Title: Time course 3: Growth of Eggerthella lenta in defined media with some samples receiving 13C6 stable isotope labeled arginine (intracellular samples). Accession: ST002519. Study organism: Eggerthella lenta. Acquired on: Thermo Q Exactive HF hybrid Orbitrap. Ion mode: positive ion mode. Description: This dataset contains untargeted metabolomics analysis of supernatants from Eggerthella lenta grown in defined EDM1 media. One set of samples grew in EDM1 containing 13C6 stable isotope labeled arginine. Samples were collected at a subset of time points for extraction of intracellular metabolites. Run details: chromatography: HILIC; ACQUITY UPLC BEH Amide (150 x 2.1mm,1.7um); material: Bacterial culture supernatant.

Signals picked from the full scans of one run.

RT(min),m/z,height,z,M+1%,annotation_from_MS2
9.90,110.0714,1.1e6,1,6,
9.90,70.0652,8.1e5,-,-,
9.93,72.0809,1.3e6,-,-,
10.00,118.0652,3.5e6,1,1,
10.04,118.0863,4.4e6,-,-,
10.04,115.0867,1.4e6,-,-,C5H11N2O+
10.04,72.0809,1.3e6,-,-,
10.08,313.0161,1.1e6,-,-,C8H13N2O7S2+
10.10,158.0271,7.8e6,-,-,
10.17,77.0389,8.0e5,-,-,
10.22,77.0389,8.2e5,-,-,
10.26,72.0809,1.2e6,-,-,
10.28,115.0867,1.1e6,-,-,C5H11N2O+
10.32,72.0810,8.7e5,-,-,
10.33,72.0809,1.2e6,-,-,
10.38,72.0809,1.2e6,-,-,
10.39,214.0850,2.9e6,-,-,
10.40,115.0867,1.0e6,-,-,C5H11N2O+
10.43,125.9864,9.5e5,-,-,
10.50,118.0863,4.0e6,-,-,
10.50,125.9864,1.4e6,-,-,
10.50,72.0809,1.2e6,-,-,
10.50,115.0867,1.1e6,-,-,C5H11N2O+
10.52,77.0389,9.0e5,1,7,
10.53,214.1018,1.2e6,-,-,
10.61,118.0652,3.3e6,-,-,
10.61,72.0809,1.1e6,-,-,
10.67,158.0271,8.5e6,-,-,
10.67,84.9598,1.1e6,-,-,
10.67,77.0389,9.3e5,1,9,
10.68,214.0849,3.1e6,-,-,
10.68,115.0867,1.0e6,-,-,C5H11N2O+
10.75,72.0809,1.3e6,-,-,
10.75,115.0867,9.4e5,-,-,C5H11N2O+
10.76,125.9864,1.3e6,-,-,
10.78,77.0389,9.1e5,-,-,
10.81,214.0851,3.1e6,-,-,
10.82,115.0867,9.8e5,-,-,C5H11N2O+
10.82,77.0389,8.0e5,-,-,
10.87,118.0653,2.1e6,-,-,
10.87,72.0809,1.1e6,-,-,
10.88,77.0389,9.1e5,-,-,
10.88,84.9598,7.5e5,-,-,
10.93,144.9823,1.1e6,-,-,
10.95,214.1001,1.3e6,1,10,
10.97,72.0809,1.2e6,-,-,
10.98,118.0864,4.1e6,-,-,
10.98,118.0653,2.8e6,-,-,
10.98,115.0867,1.1e6,-,-,C5H11N2O+
11.05,158.0271,8.5e6,-,-,
11.07,118.0654,2.8e6,-,-,
11.08,72.0809,1.2e6,-,-,
11.14,115.0867,9.8e5,-,-,C5H11N2O+
11.23,214.1017,1.2e6,-,-,
11.31,77.0389,9.7e5,1,7,
11.45,72.0809,1.1e6,-,-,
11.46,77.0389,9.0e5,1,7,
11.53,72.0809,1.2e6,-,-,
11.53,77.0389,8.7e5,-,-,
11.54,115.0867,1.1e6,-,-,C5H11N2O+
11.56,77.0389,8.0e5,-,-,
11.63,158.0271,8.2e6,-,-,
11.63,118.0653,2.3e6,-,-,
11.63,72.0809,1.2e6,-,-,
11.65,95.0492,7.7e5,-,-,C6H7O+
11.66,77.0389,9.2e5,-,-,
11.75,77.0389,8.7e5,1,7,
11.79,158.0271,8.0e6,-,-,
11.79,115.0867,1.1e6,-,-,C5H11N2O+
11.85,118.0653,2.5e6,-,-,
11.85,77.0389,8.7e5,1,6,
11.92,158.0271,8.4e6,-,-,
11.96,72.0809,1.2e6,-,-,
11.97,77.0389,8.9e5,-,-,
